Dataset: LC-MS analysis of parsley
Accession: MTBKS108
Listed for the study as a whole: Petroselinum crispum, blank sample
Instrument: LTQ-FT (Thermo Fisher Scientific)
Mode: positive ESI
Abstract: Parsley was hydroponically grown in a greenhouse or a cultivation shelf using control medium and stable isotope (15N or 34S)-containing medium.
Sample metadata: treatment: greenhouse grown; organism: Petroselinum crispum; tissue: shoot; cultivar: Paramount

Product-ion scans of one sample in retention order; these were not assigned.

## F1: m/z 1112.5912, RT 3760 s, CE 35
mz 1094.2000 intens 35 / mz 1050.9679 intens 32 / mz 1037.5164 intens 64 / mz 1013.5913 intens 61 / mz 1012.8372 intens 307 / mz 983.2898 intens 403 / mz 950.4178 intens 999 / mz 932.3849 intens 111 / mz 875.3364 intens 45 / mz 863.6646 intens 34
mz 859.3137 intens 80 / mz 821.3622 intens 829 / mz 737.4897 intens 32 / mz 706.0079 intens 67 / mz 705.0613 intens 627 / mz 696.1555 intens 98 / mz 675.3507 intens 120 / mz 648.4360 intens 332 / mz 643.4377 intens 31 / mz 639.7930 intens 69
mz 591.8727 intens 117 / mz 583.6224 intens 39 / mz 526.4304 intens 42

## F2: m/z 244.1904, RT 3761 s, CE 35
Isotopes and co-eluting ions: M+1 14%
mz 227.0958 intens 999

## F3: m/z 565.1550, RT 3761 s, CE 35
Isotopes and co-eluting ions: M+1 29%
mz 533.2335 intens 33 / mz 433.1422 intens 466 / mz 271.0155 intens 999

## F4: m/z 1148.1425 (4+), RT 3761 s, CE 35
mz 1674.3287 intens 54 / mz 1609.5155 intens 40 / mz 1526.2886 intens 42 / mz 1525.6088 intens 85 / mz 1470.1082 intens 61 / mz 1469.1010 intens 187 / mz 1420.3763 intens 95 / mz 1419.7361 intens 258 / mz 1419.1116 intens 63 / mz 1370.6683 intens 195
mz 1369.7750 intens 155 / mz 1334.9105 intens 999 / mz 1334.2006 intens 139 / mz 1137.0392 intens 35 / mz 962.7810 intens 59 / mz 961.6696 intens 582 / mz 952.7196 intens 72 / mz 926.9757 intens 62 / mz 926.0679 intens 243 / mz 912.5151 intens 48
mz 905.4368 intens 56 / mz 876.8953 intens 127 / mz 876.2893 intens 162 / mz 827.0957 intens 144 / mz 820.1545 intens 41 / mz 817.7690 intens 38 / mz 770.4490 intens 114 / mz 678.0674 intens 35

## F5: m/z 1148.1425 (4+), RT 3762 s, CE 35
mz 1822.4769 intens 53 / mz 1758.0231 intens 70 / mz 1609.6691 intens 179 / mz 1469.0127 intens 325 / mz 1419.6522 intens 750 / mz 1370.7682 intens 88 / mz 1369.8434 intens 645 / mz 1357.9980 intens 98 / mz 1335.7090 intens 67 / mz 1334.7795 intens 953
mz 1334.1654 intens 999 / mz 1313.8900 intens 52 / mz 1251.5653 intens 156 / mz 1066.9617 intens 104 / mz 962.1241 intens 95 / mz 961.4658 intens 982 / mz 952.7540 intens 266 / mz 925.9507 intens 395 / mz 912.9271 intens 62 / mz 911.8900 intens 128
mz 905.5995 intens 177 / mz 877.0604 intens 78 / mz 876.4056 intens 439 / mz 867.6859 intens 53 / mz 862.9224 intens 158 / mz 827.0150 intens 127 / mz 812.6815 intens 78 / mz 811.7316 intens 65 / mz 800.3965 intens 65 / mz 797.4236 intens 97
mz 770.3427 intens 84 / mz 762.0314 intens 76 / mz 705.0455 intens 79 / mz 686.4659 intens 188 / mz 663.3660 intens 70 / mz 622.7104 intens 111

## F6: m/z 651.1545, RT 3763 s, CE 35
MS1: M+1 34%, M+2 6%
mz 634.4122 intens 43 / mz 616.4434 intens 42 / mz 565.9462 intens 128 / mz 520.1942 intens 857 / mz 519.0950 intens 226 / mz 502.1632 intens 34 / mz 476.1525 intens 87 / mz 434.2862 intens 55 / mz 433.4208 intens 34 / mz 272.1694 intens 925
mz 271.0444 intens 999

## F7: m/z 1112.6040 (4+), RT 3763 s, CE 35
mz 1575.3361 intens 64 / mz 1519.4576 intens 510 / mz 1518.6776 intens 999 / mz 1486.6952 intens 37 / mz 1409.6906 intens 39 / mz 1408.7430 intens 80 / mz 1364.8926 intens 57 / mz 1364.1041 intens 153 / mz 1088.1453 intens 34 / mz 1050.4883 intens 43
mz 1012.9716 intens 238 / mz 983.3013 intens 187 / mz 950.4059 intens 545 / mz 859.5861 intens 120 / mz 821.4519 intens 406 / mz 820.7991 intens 33 / mz 705.5151 intens 152 / mz 704.7972 intens 239 / mz 695.9775 intens 46 / mz 675.4941 intens 64
mz 649.0298 intens 81 / mz 648.2704 intens 150 / mz 639.6696 intens 56 / mz 591.6880 intens 67 / mz 535.4355 intens 34

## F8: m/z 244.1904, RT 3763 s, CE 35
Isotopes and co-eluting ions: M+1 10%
mz 227.0814 intens 999 / mz 213.1264 intens 32

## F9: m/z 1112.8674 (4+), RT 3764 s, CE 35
mz 1575.4611 intens 49 / mz 1519.2717 intens 999 / mz 1518.3602 intens 129 / mz 1409.8347 intens 55 / mz 1408.7886 intens 44 / mz 1364.8300 intens 70 / mz 1363.9991 intens 40 / mz 1050.9333 intens 48 / mz 1013.3811 intens 136 / mz 1012.7318 intens 39
mz 983.3630 intens 129 / mz 950.3293 intens 374 / mz 821.4458 intens 310 / mz 705.9501 intens 36 / mz 705.0482 intens 253 / mz 696.1345 intens 31 / mz 648.9929 intens 45 / mz 648.3593 intens 125 / mz 639.6188 intens 44 / mz 591.9525 intens 40

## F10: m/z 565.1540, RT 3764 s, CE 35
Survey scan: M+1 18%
mz 433.0102 intens 408 / mz 271.0760 intens 999

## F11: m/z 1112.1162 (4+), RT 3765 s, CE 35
mz 1575.2035 intens 130 / mz 1518.9178 intens 772 / mz 1518.2010 intens 999 / mz 1413.9277 intens 33 / mz 1413.2394 intens 36 / mz 1409.6208 intens 31 / mz 1408.7052 intens 152 / mz 1364.2794 intens 99 / mz 1363.6749 intens 129 / mz 1050.2402 intens 36
mz 1012.7421 intens 314 / mz 859.6465 intens 58 / mz 821.6194 intens 31 / mz 737.0497 intens 32 / mz 704.9520 intens 376 / mz 696.1270 intens 51 / mz 648.5260 intens 250 / mz 639.3882 intens 61 / mz 592.4931 intens 40 / mz 591.7412 intens 78
mz 582.7101 intens 32

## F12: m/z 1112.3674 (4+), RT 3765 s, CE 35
mz 1575.4513 intens 44 / mz 1574.7917 intens 40 / mz 1519.5243 intens 191 / mz 1518.7700 intens 999 / mz 1518.1547 intens 375 / mz 1413.2401 intens 36 / mz 1409.7670 intens 55 / mz 1408.6006 intens 140 / mz 1364.4899 intens 73 / mz 1363.6727 intens 100
mz 1295.7175 intens 52 / mz 1050.5963 intens 48 / mz 1013.1107 intens 226 / mz 1012.3597 intens 117 / mz 983.2919 intens 61 / mz 950.3763 intens 177 / mz 859.4386 intens 50 / mz 821.3776 intens 144 / mz 705.3981 intens 139 / mz 704.7782 intens 345
mz 696.0754 intens 91 / mz 648.3655 intens 130 / mz 639.4272 intens 51 / mz 591.7478 intens 52 / mz 582.9337 intens 53

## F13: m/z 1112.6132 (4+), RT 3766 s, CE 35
mz 1575.2489 intens 39 / mz 1519.9714 intens 60 / mz 1518.9188 intens 999 / mz 1518.1566 intens 130 / mz 1408.7006 intens 84 / mz 1364.6632 intens 69 / mz 1364.0164 intens 62 / mz 1012.8981 intens 166 / mz 983.4722 intens 74 / mz 950.4155 intens 208
mz 859.5474 intens 44 / mz 821.3730 intens 126 / mz 705.0436 intens 347 / mz 696.2537 intens 63 / mz 648.5042 intens 116 / mz 591.9543 intens 42

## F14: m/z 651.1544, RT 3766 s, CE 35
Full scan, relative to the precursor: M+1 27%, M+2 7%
mz 566.0870 intens 85 / mz 520.1703 intens 899 / mz 519.1898 intens 261 / mz 476.1443 intens 39 / mz 434.2202 intens 59 / mz 433.0764 intens 52 / mz 272.1461 intens 882 / mz 271.0897 intens 999

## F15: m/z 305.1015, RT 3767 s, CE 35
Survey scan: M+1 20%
mz 202.9923 intens 999

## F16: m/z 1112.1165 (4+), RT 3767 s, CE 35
mz 1574.9746 intens 98 / mz 1518.4705 intens 999 / mz 1408.5286 intens 79 / mz 1363.9218 intens 132 / mz 1050.5901 intens 30 / mz 1012.6519 intens 181 / mz 859.5050 intens 65 / mz 704.8488 intens 240 / mz 695.8579 intens 73 / mz 648.4696 intens 92
mz 591.9039 intens 43

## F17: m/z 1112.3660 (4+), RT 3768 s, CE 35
mz 1574.9496 intens 83 / mz 1518.8959 intens 999 / mz 1518.1843 intens 433 / mz 1409.0981 intens 42 / mz 1408.4666 intens 64 / mz 1364.0524 intens 122 / mz 1050.7014 intens 40 / mz 1012.7784 intens 194 / mz 983.2439 intens 35 / mz 950.3961 intens 132
mz 859.7078 intens 82 / mz 821.2449 intens 118 / mz 704.9932 intens 380 / mz 696.0464 intens 62 / mz 648.4509 intens 255 / mz 639.6705 intens 44 / mz 591.7469 intens 60

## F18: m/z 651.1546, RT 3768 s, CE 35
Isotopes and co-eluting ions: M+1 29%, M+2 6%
mz 634.2319 intens 43 / mz 633.5244 intens 33 / mz 566.2590 intens 59 / mz 565.4805 intens 48 / mz 520.2010 intens 999 / mz 519.1070 intens 340 / mz 434.1828 intens 69 / mz 403.4894 intens 35 / mz 272.0945 intens 891 / mz 271.0947 intens 905

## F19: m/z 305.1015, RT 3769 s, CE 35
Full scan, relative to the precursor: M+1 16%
mz 202.9572 intens 999

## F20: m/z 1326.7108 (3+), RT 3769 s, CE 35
mz 1735.6031 intens 33 / mz 1734.9425 intens 70 / mz 1677.7692 intens 62 / mz 1618.1024 intens 255 / mz 1617.2399 intens 200 / mz 1605.0055 intens 109 / mz 1604.0673 intens 999 / mz 1512.3269 intens 32 / mz 1476.9745 intens 36 / mz 1476.0443 intens 340
mz 1462.9612 intens 445 / mz 1462.1680 intens 323 / mz 1419.3375 intens 71 / mz 1405.9249 intens 280 / mz 1370.9724 intens 39 / mz 1370.1768 intens 306 / mz 1369.1866 intens 83 / mz 1356.5499 intens 722 / mz 1266.6284 intens 38 / mz 1265.9430 intens 32
mz 1251.1818 intens 41 / mz 1239.6016 intens 34 / mz 1238.5398 intens 34 / mz 1215.0090 intens 36 / mz 1201.9604 intens 135 / mz 1118.8558 intens 115 / mz 1035.8905 intens 62 / mz 1008.1500 intens 31 / mz 772.0677 intens 34 / mz 771.2019 intens 145
mz 623.9452 intens 66 / mz 606.3192 intens 40 / mz 491.2209 intens 31

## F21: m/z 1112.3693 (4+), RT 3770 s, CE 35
mz 1574.9064 intens 44 / mz 1518.7511 intens 999 / mz 1517.9996 intens 88 / mz 1408.7955 intens 72 / mz 1364.3484 intens 57 / mz 1363.6998 intens 78 / mz 1013.3628 intens 54 / mz 1012.6230 intens 130 / mz 950.3486 intens 73 / mz 859.3667 intens 47
mz 821.2832 intens 54 / mz 705.5118 intens 41 / mz 704.8344 intens 235 / mz 696.1030 intens 46 / mz 648.4714 intens 158 / mz 639.6973 intens 38

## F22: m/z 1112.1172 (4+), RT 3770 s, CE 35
mz 1575.0312 intens 66 / mz 1518.4714 intens 999 / mz 1469.9430 intens 32 / mz 1408.7079 intens 88 / mz 1363.6678 intens 87 / mz 1012.6604 intens 137 / mz 859.5536 intens 42 / mz 705.4493 intens 36 / mz 704.8417 intens 239 / mz 695.9926 intens 50
mz 648.3964 intens 140

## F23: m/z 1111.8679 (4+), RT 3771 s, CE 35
mz 1574.6501 intens 41 / mz 1550.7030 intens 41 / mz 1519.3136 intens 75 / mz 1518.3041 intens 999 / mz 1486.2032 intens 62 / mz 1469.5778 intens 38 / mz 1408.5685 intens 137 / mz 1363.6796 intens 164 / mz 1295.8208 intens 40 / mz 1178.0475 intens 75
mz 1093.2998 intens 60 / mz 1069.6907 intens 42 / mz 1067.6470 intens 35 / mz 1050.5011 intens 98 / mz 1012.5829 intens 141 / mz 859.5221 intens 34 / mz 845.3507 intens 36 / mz 705.5424 intens 123 / mz 704.7591 intens 237 / mz 672.8937 intens 95
mz 659.7974 intens 44 / mz 648.2708 intens 202 / mz 630.6484 intens 34 / mz 599.0107 intens 47 / mz 591.7804 intens 92 / mz 534.3745 intens 40 / mz 500.1652 intens 43

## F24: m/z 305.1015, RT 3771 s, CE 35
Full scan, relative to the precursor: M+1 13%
mz 202.9864 intens 999

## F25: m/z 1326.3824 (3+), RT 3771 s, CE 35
mz 1748.5481 intens 101 / mz 1734.9869 intens 67 / mz 1691.0624 intens 102 / mz 1677.7130 intens 72 / mz 1617.9294 intens 571 / mz 1617.1029 intens 999 / mz 1604.4614 intens 660 / mz 1603.8352 intens 825 / mz 1476.1071 intens 711 / mz 1475.2279 intens 281
mz 1462.8748 intens 272 / mz 1462.1909 intens 962 / mz 1419.6270 intens 152 / mz 1418.8959 intens 337 / mz 1405.8392 intens 471 / mz 1370.5995 intens 291 / mz 1369.8488 intens 415 / mz 1369.1877 intens 325 / mz 1357.0605 intens 227 / mz 1356.2725 intens 784
mz 1221.3625 intens 69 / mz 1220.4468 intens 77 / mz 1214.2485 intens 70 / mz 1201.6282 intens 305 / mz 1173.2538 intens 63 / mz 1167.1715 intens 88 / mz 1127.6240 intens 118 / mz 1067.4761 intens 80 / mz 1036.2922 intens 152 / mz 1009.4318 intens 67
mz 1007.9410 intens 71 / mz 955.3286 intens 64 / mz 771.1825 intens 305 / mz 743.3796 intens 63 / mz 725.3987 intens 93 / mz 624.0377 intens 71

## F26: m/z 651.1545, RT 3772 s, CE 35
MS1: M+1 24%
mz 564.9944 intens 54 / mz 519.0695 intens 669 / mz 475.2495 intens 34 / mz 433.1074 intens 47 / mz 271.1059 intens 999

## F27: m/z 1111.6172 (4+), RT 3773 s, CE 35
mz 1518.3495 intens 999 / mz 1486.3171 intens 80 / mz 1408.7196 intens 44 / mz 1363.8374 intens 89 / mz 1050.3451 intens 70 / mz 802.7719 intens 31 / mz 736.9810 intens 30 / mz 704.9608 intens 425 / mz 648.5746 intens 128 / mz 639.2007 intens 55
mz 634.4113 intens 35

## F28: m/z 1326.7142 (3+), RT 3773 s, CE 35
mz 1691.0173 intens 111 / mz 1618.2509 intens 283 / mz 1617.3920 intens 586 / mz 1616.7688 intens 321 / mz 1604.5118 intens 498 / mz 1603.7723 intens 809 / mz 1476.7025 intens 310 / mz 1475.6796 intens 642 / mz 1463.3400 intens 62 / mz 1462.4808 intens 999
mz 1419.8212 intens 220 / mz 1418.9581 intens 278 / mz 1406.4633 intens 148 / mz 1405.6725 intens 385 / mz 1370.6793 intens 80 / mz 1369.9045 intens 557 / mz 1369.2594 intens 245 / mz 1356.4260 intens 841 / mz 1266.3015 intens 95 / mz 1248.7751 intens 91
mz 1239.7296 intens 69 / mz 1220.8337 intens 98 / mz 1214.5522 intens 62 / mz 1201.7939 intens 139 / mz 1167.3149 intens 77 / mz 1121.3687 intens 69 / mz 1118.7167 intens 135 / mz 1116.7065 intens 132 / mz 1069.4487 intens 150 / mz 1066.9877 intens 109
mz 1036.7759 intens 62 / mz 1035.9503 intens 147 / mz 1026.5018 intens 84 / mz 771.2048 intens 136 / mz 725.3884 intens 65 / mz 623.9738 intens 164

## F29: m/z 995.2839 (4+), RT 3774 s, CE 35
mz 1391.5458 intens 220 / mz 1369.7539 intens 245 / mz 1239.6709 intens 201 / mz 1221.7593 intens 134 / mz 1215.3187 intens 691 / mz 1214.5691 intens 619 / mz 1200.9106 intens 139 / mz 1186.5242 intens 485 / mz 1157.6466 intens 126 / mz 1139.1270 intens 526
mz 1130.4556 intens 432 / mz 1129.7190 intens 737 / mz 1080.9194 intens 783 / mz 1080.0146 intens 209 / mz 1074.6831 intens 240 / mz 1036.2812 intens 301 / mz 979.9325 intens 283 / mz 977.4698 intens 120 / mz 976.2554 intens 144 / mz 975.1775 intens 999
mz 974.0315 intens 139 / mz 933.2731 intens 156 / mz 909.0280 intens 242 / mz 890.1644 intens 126 / mz 885.7115 intens 108 / mz 876.4911 intens 128 / mz 859.7229 intens 149 / mz 850.3740 intens 231 / mz 833.5322 intens 228 / mz 832.5186 intens 162
mz 831.2897 intens 149 / mz 810.9740 intens 132 / mz 774.2271 intens 236 / mz 711.6158 intens 282 / mz 700.1168 intens 147 / mz 600.2217 intens 126

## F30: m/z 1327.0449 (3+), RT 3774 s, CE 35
mz 1735.1829 intens 80 / mz 1690.9186 intens 60 / mz 1677.6252 intens 116 / mz 1617.9775 intens 387 / mz 1617.1810 intens 333 / mz 1604.5208 intens 707 / mz 1603.8395 intens 812 / mz 1555.5348 intens 51 / mz 1476.5160 intens 229 / mz 1475.7749 intens 401
mz 1464.2332 intens 43 / mz 1462.8434 intens 577 / mz 1462.1494 intens 349 / mz 1420.4286 intens 42 / mz 1419.7328 intens 88 / mz 1419.1322 intens 133 / mz 1406.4305 intens 226 / mz 1405.7190 intens 324 / mz 1370.5303 intens 167 / mz 1369.6362 intens 336
mz 1357.9780 intens 43 / mz 1356.5767 intens 999 / mz 1267.3643 intens 44 / mz 1266.1246 intens 87 / mz 1247.9000 intens 46 / mz 1215.1250 intens 61 / mz 1201.7312 intens 157 / mz 1173.4065 intens 58 / mz 1167.3184 intens 131 / mz 1118.7240 intens 129
mz 1067.6183 intens 44 / mz 1036.2118 intens 237 / mz 1026.7657 intens 86 / mz 771.1083 intens 231 / mz 624.0730 intens 132 / mz 606.1045 intens 67

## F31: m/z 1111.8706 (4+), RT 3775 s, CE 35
mz 1574.9778 intens 75 / mz 1518.4215 intens 999 / mz 1408.5780 intens 82 / mz 1363.7909 intens 88 / mz 1012.5526 intens 120 / mz 859.2949 intens 79 / mz 704.8484 intens 151 / mz 695.9316 intens 85 / mz 649.6432 intens 33 / mz 648.2485 intens 140

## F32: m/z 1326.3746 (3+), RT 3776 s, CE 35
mz 1691.6262 intens 43 / mz 1690.7972 intens 123 / mz 1677.3459 intens 59 / mz 1617.7343 intens 612 / mz 1616.9678 intens 263 / mz 1603.9406 intens 999 / mz 1555.3243 intens 76 / mz 1476.1815 intens 282 / mz 1475.5087 intens 438 / mz 1462.8998 intens 189
mz 1462.2167 intens 547 / mz 1419.8611 intens 139 / mz 1419.0510 intens 172 / mz 1405.9347 intens 281 / mz 1370.3936 intens 224 / mz 1369.5941 intens 638 / mz 1356.9888 intens 171 / mz 1356.1709 intens 565 / mz 1353.4984 intens 45 / mz 1266.4883 intens 44
mz 1238.5125 intens 55 / mz 1220.6158 intens 42 / mz 1215.4467 intens 88 / mz 1201.8263 intens 182 / mz 1167.4290 intens 79 / mz 1166.7444 intens 44 / mz 1139.4482 intens 68 / mz 1129.9214 intens 77 / mz 1127.3690 intens 49 / mz 1118.8584 intens 60
mz 1067.4260 intens 45 / mz 1054.2734 intens 64 / mz 1036.1198 intens 146 / mz 771.0405 intens 118 / mz 623.8754 intens 91 / mz 490.7538 intens 42

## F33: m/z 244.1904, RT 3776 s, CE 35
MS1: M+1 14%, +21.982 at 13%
mz 227.0339 intens 34 / mz 226.0962 intens 999

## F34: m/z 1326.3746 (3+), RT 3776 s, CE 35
mz 1735.2961 intens 160 / mz 1618.3824 intens 271 / mz 1617.4962 intens 393 / mz 1606.0909 intens 61 / mz 1604.5490 intens 964 / mz 1603.8910 intens 999 / mz 1555.5320 intens 110 / mz 1512.0963 intens 52 / mz 1476.3794 intens 322 / mz 1475.4965 intens 320
mz 1462.8212 intens 769 / mz 1462.2177 intens 481 / mz 1419.8162 intens 162 / mz 1418.9260 intens 111 / mz 1406.2379 intens 436 / mz 1405.5289 intens 360 / mz 1370.2649 intens 190 / mz 1369.4797 intens 366 / mz 1356.7627 intens 747 / mz 1356.0862 intens 549
mz 1266.2333 intens 138 / mz 1247.6726 intens 60 / mz 1239.5686 intens 70 / mz 1215.3000 intens 81 / mz 1202.4977 intens 60 / mz 1201.7217 intens 122 / mz 1167.3469 intens 131 / mz 1069.7903 intens 82 / mz 1067.0558 intens 53 / mz 1037.2321 intens 56
mz 1036.1385 intens 191 / mz 1026.2385 intens 59 / mz 772.1545 intens 49 / mz 771.0348 intens 255 / mz 624.1550 intens 198 / mz 606.2315 intens 92

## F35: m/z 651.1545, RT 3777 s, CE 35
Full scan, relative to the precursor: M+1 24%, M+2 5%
mz 565.0319 intens 51 / mz 519.1193 intens 652 / mz 475.1821 intens 31 / mz 433.0410 intens 47 / mz 271.0211 intens 999

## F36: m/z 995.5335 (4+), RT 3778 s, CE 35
mz 1374.8934 intens 134 / mz 1369.9259 intens 82 / mz 1361.9042 intens 95 / mz 1356.3778 intens 335 / mz 1220.3564 intens 132 / mz 1215.9041 intens 280 / mz 1215.2050 intens 421 / mz 1201.7638 intens 600 / mz 1187.4646 intens 123 / mz 1170.3816 intens 81
mz 1130.8240 intens 262 / mz 1129.8473 intens 329 / mz 1080.7059 intens 310 / mz 1079.8472 intens 454 / mz 1069.8047 intens 850 / mz 975.1628 intens 999 / mz 973.3638 intens 109 / mz 937.7800 intens 217 / mz 932.6147 intens 92 / mz 923.0476 intens 83
mz 913.1732 intens 111 / mz 910.2728 intens 100 / mz 909.2753 intens 431 / mz 878.4437 intens 164 / mz 860.4821 intens 113 / mz 805.1066 intens 103 / mz 802.9575 intens 240 / mz 775.8027 intens 90 / mz 774.9724 intens 234 / mz 771.1790 intens 165
mz 753.3090 intens 86 / mz 743.1016 intens 201 / mz 668.5746 intens 87 / mz 625.2282 intens 97 / mz 620.2122 intens 141 / mz 598.6107 intens 93

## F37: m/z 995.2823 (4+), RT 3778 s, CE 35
mz 1369.9380 intens 352 / mz 1248.2820 intens 127 / mz 1238.4746 intens 137 / mz 1215.8105 intens 125 / mz 1215.0288 intens 225 / mz 1201.7651 intens 224 / mz 1138.8396 intens 143 / mz 1129.9081 intens 673 / mz 1128.0399 intens 154 / mz 1081.7427 intens 216
mz 1080.8357 intens 319 / mz 1079.9944 intens 350 / mz 1075.8389 intens 111 / mz 1069.6390 intens 241 / mz 1067.0828 intens 297 / mz 1027.3540 intens 195 / mz 1022.1465 intens 118 / mz 1011.6128 intens 120 / mz 976.6927 intens 155 / mz 976.0754 intens 136
mz 973.8936 intens 254 / mz 937.6042 intens 191 / mz 935.7256 intens 119 / mz 914.2120 intens 99 / mz 913.2645 intens 357 / mz 909.1277 intens 999 / mz 885.0994 intens 133 / mz 859.7937 intens 374 / mz 850.4849 intens 408 / mz 832.8411 intens 256
mz 770.4567 intens 179 / mz 767.1270 intens 102 / mz 763.8414 intens 168 / mz 650.0588 intens 152 / mz 620.3172 intens 106 / mz 483.3207 intens 158

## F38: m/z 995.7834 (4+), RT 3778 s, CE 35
mz 1405.8644 intens 176 / mz 1267.2800 intens 194 / mz 1216.2488 intens 245 / mz 1215.3022 intens 479 / mz 1206.6160 intens 165 / mz 1201.9369 intens 267 / mz 1173.7253 intens 331 / mz 1158.5010 intens 185 / mz 1157.3302 intens 254 / mz 1130.6512 intens 218
mz 1119.4614 intens 379 / mz 1116.7528 intens 185 / mz 1080.9553 intens 539 / mz 1073.3947 intens 107 / mz 1069.8904 intens 999 / mz 1067.4344 intens 221 / mz 1054.3390 intens 166 / mz 1037.7681 intens 109 / mz 1036.1538 intens 223 / mz 1019.7893 intens 128
mz 1007.4595 intens 285 / mz 977.4409 intens 280 / mz 975.9081 intens 227 / mz 975.2295 intens 710 / mz 939.7383 intens 133 / mz 937.8075 intens 167 / mz 913.9283 intens 263 / mz 909.7681 intens 209 / mz 863.3545 intens 114 / mz 860.6533 intens 120
mz 850.2181 intens 190 / mz 775.0171 intens 214 / mz 770.8237 intens 160 / mz 765.1168 intens 110 / mz 724.8892 intens 141 / mz 479.4435 intens 125

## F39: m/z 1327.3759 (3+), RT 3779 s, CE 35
mz 1735.5953 intens 76 / mz 1734.8358 intens 42 / mz 1678.4200 intens 50 / mz 1677.3536 intens 51 / mz 1618.7717 intens 35 / mz 1617.9427 intens 270 / mz 1617.2145 intens 68 / mz 1604.9307 intens 419 / mz 1604.1094 intens 999 / mz 1556.1261 intens 33
mz 1477.0309 intens 51 / mz 1475.9835 intens 225 / mz 1462.9548 intens 756 / mz 1462.1622 intens 264 / mz 1419.7251 intens 112 / mz 1419.0927 intens 36 / mz 1406.9618 intens 88 / mz 1406.0402 intens 323 / mz 1370.4287 intens 155 / mz 1369.6581 intens 60
mz 1356.9084 intens 498 / mz 1356.2593 intens 440 / mz 1267.4438 intens 40 / mz 1266.2852 intens 62 / mz 1201.8892 intens 155 / mz 1167.1757 intens 67 / mz 1119.1287 intens 102 / mz 1116.9209 intens 36 / mz 1069.8342 intens 37 / mz 1067.2561 intens 83
mz 1036.1339 intens 141 / mz 772.1069 intens 36 / mz 771.0618 intens 147 / mz 624.0128 intens 111 / mz 606.1919 intens 64 / mz 491.0990 intens 48

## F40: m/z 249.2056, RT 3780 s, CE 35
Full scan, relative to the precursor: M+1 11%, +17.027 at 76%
mz 231.0747 intens 125 / mz 174.8744 intens 91 / mz 173.0205 intens 999 / mz 117.0087 intens 107 / mz 114.9035 intens 324 / mz 100.9731 intens 44
